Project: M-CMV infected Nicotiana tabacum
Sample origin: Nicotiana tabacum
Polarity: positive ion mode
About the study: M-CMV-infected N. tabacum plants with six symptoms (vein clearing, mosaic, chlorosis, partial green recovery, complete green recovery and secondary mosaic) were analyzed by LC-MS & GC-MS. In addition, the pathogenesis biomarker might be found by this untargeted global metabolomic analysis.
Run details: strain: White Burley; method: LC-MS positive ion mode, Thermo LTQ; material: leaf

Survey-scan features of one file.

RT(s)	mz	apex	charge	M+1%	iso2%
218	863.6	2.2e4	-	-	-
218	717.5	2.1e4	-	-	-
218	330.8	1.6e4	-	-	-
218	700.2	7.1e4	1	45	13
218	722.4	3.5e4	-	-	-
218	241.2	2.6e4	-	-	-
218	716.7	1.9e4	-	-	-
219	714.5	1.5e4	-	-	-
219	415.1	4.1e4	-	-	-
219	343.3	2.8e4	-	-	-
220	118.0	4.2e4	-	-	-
220	750.2	3.1e4	-	-	-
220	327.3	2.5e4	-	-	-
220	299.3	2.4e4	-	-	-
220	300.3	2.2e4	-	-	-
220	170.1	2.1e4	-	-	-
221	519.2	4.6e4	-	-	-
221	406.1	1.6e4	-	-	-
221	334.2	1.6e4	-	-	-
221	541.4	1.4e4	-	-	-
221	823.4	4.5e4	1	42	-
221	325.3	2.0e4	-	-	-
221	411.4	1.8e4	-	-	-
221	845.6	1.6e4	-	-	-
222	306.3	6.1e4	1	28	-
222	378.3	4.2e4	-	-	-
222	230.2	2.2e4	-	-	-
222	459.5	1.4e4	-	-	-
222	413.5	1.7e4	-	-	-
222	377.3	1.5e4	-	-	-
222	364.2	1.4e4	-	-	-
223	162.0	2.9e4	-	-	-
223	105.1	2.9e4	-	-	-
223	145.0	2.3e4	-	-	-
223	759.9	1.7e4	-	-	-
223	386.3	1.7e4	-	-	-
223	534.3	1.5e4	1	39	-
223	320.2	1.3e4	-	-	-
223	468.3	2.9e4	-	-	-
223	469.4	1.7e4	-	-	-
223	318.2	1.7e4	-	-	-
223	319.2	1.3e4	-	-	-
224	303.5	2.4e4	-	-	-
224	387.3	1.6e4	-	-	-
225	360.2	2.3e4	-	-	-
225	265.1	1.8e4	-	-	-
225	390.4	1.7e4	-	-	-
225	504.5	1.3e4	-	-	-
225	370.5	3.9e4	-	-	-
225	262.1	2.1e4	-	-	-
225	386.3	1.5e4	-	-	-
225	473.4	1.3e4	-	-	-
226	388.0	4.1e4	1	33	-
226	270.2	3.5e4	-	-	-
226	472.1	2.0e4	-	-	-
226	350.3	1.7e4	-	-	-
226	595.2	1.5e4	1	35	-
226	784.9	1.4e4	-	-	-
226	247.2	1.3e4	-	-	-
226	546.3	1.3e4	1	55	-
226	447.4	1.3e4	-	-	-
226	176.1	4.6e4	-	-	-
226	759.6	1.7e4	1	40	-
226	520.4	1.6e4	-	-	-
226	521.5	6.8e4	-	-	-
226	544.5	1.3e4	1	58	-
227	92.2	2.8e4	-	-	-
227	861.5	2.7e4	1	53	-
227	331.2	2.0e4	-	-	-
228	362.2	2.2e4	-	-	-
228	451.5	1.7e4	-	-	-
228	138.1	1.7e4	-	-	-
228	363.3	1.5e4	-	-	-
228	264.2	1.4e4	-	-	-
228	269.2	1.3e4	-	-	-
228	225.1	4.7e4	-	-	-
228	295.9	4.6e4	-	-	-
228	492.5	3.6e4	-	-	-
228	493.6	2.7e4	1	34	29
228	224.2	2.5e4	-	-	-
228	226.2	2.4e4	-	-	-
228	823.2	1.8e4	-	-	-
229	168.0	7.1e4	-	-	-
229	423.5	7.1e4	1	18	-
229	173.1	3.5e4	-	-	-
229	300.1	2.7e4	-	-	-
229	312.2	1.8e4	-	-	-
229	132.1	1.8e4	-	-	-
229	413.4	1.8e4	-	-	-
229	284.2	1.6e4	-	-	-
230	172.1	7.2e4	-	-	-
230	299.1	6.4e4	-	-	-
230	298.4	3.5e4	-	-	-
230	300.3	3.2e4	-	-	-
230	283.3	2.8e4	-	-	-
230	408.4	1.7e4	-	-	-
230	430.2	1.6e4	-	-	-
230	149.2	7.2e4	-	-	-
231	185.1	4.8e4	-	-	-
231	251.2	2.0e4	-	-	-
231	273.2	2.0e4	-	-	-
231	296.3	1.8e4	-	-	-
231	86.4	4.0e4	-	-	-
231	258.1	2.7e4	-	-	-
231	233.2	2.5e4	-	-	-
231	346.3	1.9e4	-	-	-
231	268.1	1.8e4	-	-	-
231	215.1	1.6e4	-	-	-
231	257.3	1.5e4	-	-	-
232	377.2	5.2e4	-	-	-
232	376.3	3.4e4	-	-	-
232	259.2	3.3e4	-	-	-
232	383.4	3.0e4	-	-	-
232	345.3	2.5e4	-	-	-
232	382.4	2.2e4	-	-	-
232	361.4	1.8e4	-	-	-
232	375.5	1.7e4	-	-	-
232	476.2	1.6e4	-	-	-
232	360.2	1.5e4	-	-	-
232	384.4	1.5e4	1	42	-
232	406.7	1.4e4	-	-	-
232	538.3	1.3e4	-	-	-
232	533.1	1.3e4	-	-	-
232	319.2	5.2e4	-	-	-
232	237.2	1.6e4	-	-	-
232	341.3	1.6e4	-	-	-
232	260.2	1.5e4	-	-	-
232	271.1	1.3e4	-	-	-
232	445.4	5.0e4	1	14	-
232	218.0	4.5e4	-	-	-
232	295.4	3.9e4	-	-	-
232	388.0	2.4e4	-	-	-
232	437.4	1.4e4	-	-	-
233	445.8	6.5e4	1	11	16
233	186.1	4.8e4	-	-	-
233	397.4	2.1e4	-	-	-
233	393.3	2.1e4	-	-	-
233	821.2	4.1e4	1	60	-
233	837.9	2.9e4	-	-	-
233	396.4	1.8e4	-	-	-
234	313.3	3.7e4	-	-	-
234	823.2	3.6e4	1	49	28
234	451.2	1.7e4	-	-	-
234	843.6	1.5e4	1	82	-
234	554.5	1.4e4	-	-	-
234	315.5	1.3e4	-	-	-
234	479.4	7.1e4	1	29	17
234	472.4	2.3e4	-	-	-
234	956.7	1.3e4	-	-	-
235	395.4	5.7e4	-	-	-
235	389.4	3.9e4	-	-	-
235	390.5	3.0e4	-	-	-
235	217.1	5.7e4	-	-	-
235	250.1	3.4e4	-	-	-
235	232.0	3.2e4	-	-	-
235	193.3	2.7e4	-	-	-
235	840.2	2.2e4	-	-	-
235	171.2	5.5e4	-	-	-
235	468.1	3.9e4	1	23	-
235	519.4	1.7e4	1	47	-
235	518.2	1.6e4	-	-	-
235	510.5	1.4e4	-	-	-
236	467.6	6.4e4	-	-	-
236	519.0	1.9e4	-	-	-
236	319.1	5.4e4	-	-	-
236	477.5	2.4e4	1	31	-
236	363.1	2.2e4	1	34	-
236	341.3	1.5e4	-	-	-
236	414.1	1.4e4	-	-	-
237	362.2	2.5e4	-	-	-
237	295.1	1.8e4	-	-	-
237	351.2	2.1e4	-	-	-
237	357.3	2.0e4	-	-	-
238	356.3	2.7e4	-	-	-
238	355.3	2.6e4	-	-	-
238	333.3	2.4e4	-	-	-
238	352.2	1.9e4	-	-	-
238	310.2	1.8e4	-	-	-
238	334.3	1.3e4	-	-	-
238	238.2	3.2e4	-	-	-
238	306.0	3.1e4	-	-	-
238	361.3	1.9e4	-	-	-
238	421.3	1.7e4	-	-	-
238	307.1	1.4e4	-	-	-
238	524.4	1.4e4	-	-	-
238	489.4	4.2e4	-	-	-
238	490.2	3.0e4	1	25	-
238	406.1	1.3e4	-	-	-
239	218.1	4.3e4	-	-	-
239	213.1	3.3e4	-	-	-
239	322.2	2.6e4	-	-	-
239	605.4	1.7e4	-	-	-
239	489.6	1.7e4	-	-	-
239	473.4	1.6e4	-	-	-
239	496.5	1.6e4	-	-	-
239	522.2	1.4e4	-	-	-
240	303.3	6.4e4	-	-	-
240	295.9	5.0e4	-	-	-
240	602.4	2.3e4	-	-	-
240	317.3	1.9e4	-	-	-
